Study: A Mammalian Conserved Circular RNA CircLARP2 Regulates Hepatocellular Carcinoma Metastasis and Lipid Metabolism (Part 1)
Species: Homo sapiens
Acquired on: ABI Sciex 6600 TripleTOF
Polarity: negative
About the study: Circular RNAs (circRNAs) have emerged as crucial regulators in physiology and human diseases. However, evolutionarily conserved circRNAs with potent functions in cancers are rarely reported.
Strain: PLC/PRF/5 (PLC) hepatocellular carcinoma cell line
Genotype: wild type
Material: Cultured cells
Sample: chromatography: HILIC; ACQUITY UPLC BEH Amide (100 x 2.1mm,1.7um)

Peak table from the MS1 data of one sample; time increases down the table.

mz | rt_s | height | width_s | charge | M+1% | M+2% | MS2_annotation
450.920 | 291 | 2.5e5 | 8 | 1 | 9 | 27 |
254.967 | 291 | 2.2e5 | 9 | 1 | 7 | 14 |
548.896 | 291 | 1.0e5 | 7 | 1 | 13 | 32 |
646.875 | 291 | 9.5e4 | 7 | 1 | 13 | 45 |
744.851 | 291 | 5.0e4 | 7 | 1 | 23 | 58 |
842.829 | 291 | 2.6e4 | 7 | 1 | 29 | 68 |
940.802 | 291 | 1.4e4 | 7 | - | - | - |
942.815 | 291 | 9.1e3 | 5 | 1 | 33 | 50 |
801.910 | 292 | 1.7e4 | 6 | 1 | 26 | 59 |
278.043 | 292 | 1.3e5 | 7 | - | - | - |
410.000 | 292 | 1.0e5 | 6 | 1 | 12 | 21 |
413.975 | 292 | 9.9e4 | 6 | 1 | 13 | 20 |
315.998 | 292 | 8.8e4 | 6 | 1 | 12 | 14 |
511.951 | 292 | 7.1e4 | 6 | 1 | 16 | 26 |
181.070 | 292 | 6.6e4 | 13 | 1 | 11 | 2 | C6H14O6 [M-H]-
507.977 | 292 | 6.1e4 | 7 | 1 | 16 | 28 |
609.929 | 292 | 3.7e4 | 6 | 1 | 20 | 38 |
605.954 | 292 | 3.1e4 | 7 | 1 | 20 | 49 |
703.932 | 292 | 2.7e4 | 7 | 1 | 25 | 49 |
707.904 | 292 | 2.3e4 | 7 | 1 | 25 | 58 |
376.021 | 292 | 1.5e4 | 7 | 1 | 20 | - |
373.054 | 292 | 1.2e4 | 7 | - | - | - |
805.886 | 292 | 1.1e4 | 6 | 1 | 32 | - |
280.041 | 292 | 9.3e3 | 6 | - | - | - |
214.049 | 293 | 2.7e5 | 6 | 1 | 7 | 6 |
218.022 | 293 | 1.7e5 | 7 | 1 | 9 | 8 |
511.955 | 293 | 6.4e4 | 6 | 1 | 18 | 29 |
312.023 | 293 | 4.2e4 | 9 | - | - | - |
707.910 | 293 | 2.3e4 | 7 | 1 | 25 | 58 |
475.003 | 293 | 1.2e4 | 6 | - | - | - |
666.988 | 293 | 1.1e4 | 6 | - | - | - |
116.071 | 294 | 3.1e5 | 7 | 1 | 5 | 1 |
271.104 | 294 | 7.3e4 | 8 | 1 | 11 | - |
335.100 | 294 | 4.5e4 | 5 | 1 | 18 | 11 |
437.050 | 294 | 2.7e4 | 6 | 1 | 22 | 20 |
471.033 | 294 | 2.1e4 | 5 | 1 | 18 | 26 |
467.058 | 294 | 1.5e4 | 7 | - | - | - |
569.011 | 294 | 1.5e4 | 6 | 1 | 24 | 35 |
565.037 | 294 | 1.2e4 | 6 | 1 | 27 | 38 |
279.045 | 294 | 1.6e4 | 7 | - | - | - |
163.039 | 294 | 1.6e4 | 7 | - | - | - |
399.095 | 294 | 1.1e4 | 7 | - | - | - |
180.067 | 295 | 2.5e5 | 7 | - | - | - |
394.028 | 296 | 1.7e4 | 3 | - | - | - |
532.924 | 296 | 1.3e4 | 3 | - | - | - |
336.969 | 297 | 8.9e4 | 5 | 1 | 8 | 14 |
238.994 | 297 | 7.5e4 | 3 | 1 | 8 | - |
434.946 | 297 | 3.8e4 | 3 | - | - | - |
300.025 | 297 | 2.8e4 | 5 | - | - | - |
397.999 | 297 | 1.4e4 | 3 | - | - | - |
255.132 | 297 | 1.4e4 | 3 | 1 | 17 | - |
296.051 | 297 | 1.3e4 | 3 | - | - | - |
495.979 | 297 | 1.2e4 | 3 | - | - | - |
630.903 | 297 | 1.0e4 | 3 | - | - | - |
320.996 | 298 | 1.4e5 | 3 | 1 | 7 | - |
198.074 | 298 | 1.3e5 | 4 | 1 | 7 | - |
262.069 | 298 | 2.8e4 | 7 | - | - | - |
124.007 | 298 | 2.4e4 | 7 | - | - | - |
382.028 | 298 | 2.0e4 | 3 | 1 | 17 | - |
378.054 | 298 | 1.9e4 | 3 | - | - | - |
202.048 | 298 | 1.6e4 | 5 | - | - | - |
480.004 | 298 | 1.1e4 | 3 | - | - | - |
476.029 | 298 | 1.1e4 | 3 | - | - | - |
614.930 | 298 | 1.1e4 | 3 | - | - | - |
696.934 | 298 | 9.3e3 | 3 | - | - | - |
402.998 | 299 | 1.1e5 | 4 | 1 | 10 | - |
582.977 | 299 | 3.4e4 | 3 | 1 | 16 | 16 |
418.974 | 299 | 3.2e4 | 3 | 1 | 13 | 25 |
280.077 | 299 | 2.5e4 | 3 | 1 | 10 | - |
500.972 | 299 | 2.4e4 | 3 | - | - | - |
464.031 | 299 | 1.7e4 | 3 | - | - | - |
263.095 | 299 | 1.7e4 | 5 | 1 | 17 | - |
680.956 | 299 | 1.6e4 | 3 | - | - | - |
233.084 | 299 | 1.5e4 | 3 | 1 | 13 | - |
460.053 | 299 | 1.4e4 | 3 | - | - | - |
542.057 | 299 | 1.0e4 | 3 | 1 | 17 | - |
485.003 | 299 | 7.3e4 | 5 | 1 | 13 | 9 |
362.079 | 299 | 4.2e4 | 5 | 1 | 11 | - |
664.982 | 299 | 3.7e4 | 3 | 1 | 18 | 17 |
284.052 | 299 | 2.9e4 | 6 | - | - | - |
746.988 | 299 | 2.6e4 | 3 | - | - | - |
828.989 | 299 | 1.6e4 | 3 | 1 | 27 | - |
910.991 | 299 | 1.2e4 | 4 | 1 | 23 | - |
206.008 | 299 | 1.1e4 | 6 | - | - | - |
546.032 | 299 | 1.0e4 | 3 | - | - | - |
567.006 | 300 | 9.5e4 | 5 | 1 | 16 | - |
649.007 | 300 | 9.0e4 | 4 | 1 | 18 | 11 |
444.083 | 300 | 3.6e4 | 6 | 1 | 18 | - |
448.057 | 300 | 2.7e4 | 5 | 1 | 20 | - |
526.088 | 300 | 2.2e4 | 6 | - | - | - |
731.012 | 301 | 7.8e4 | 5 | - | - | - |
813.013 | 301 | 4.2e4 | 5 | 1 | 27 | 10 |
608.087 | 301 | 1.8e4 | 8 | - | - | - |
612.062 | 301 | 1.5e4 | 5 | 1 | 28 | - |
1059.022 | 301 | 1.4e4 | 5 | - | - | - |
694.070 | 301 | 1.0e4 | 6 | - | - | - |
690.091 | 301 | 1.3e4 | 7 | 1 | 25 | - |
977.021 | 302 | 1.4e4 | 7 | 1 | 42 | - |
656.993 | 302 | 9.4e3 | 3 | - | - | - |
497.112 | 303 | 1.7e4 | 5 | - | - | - |
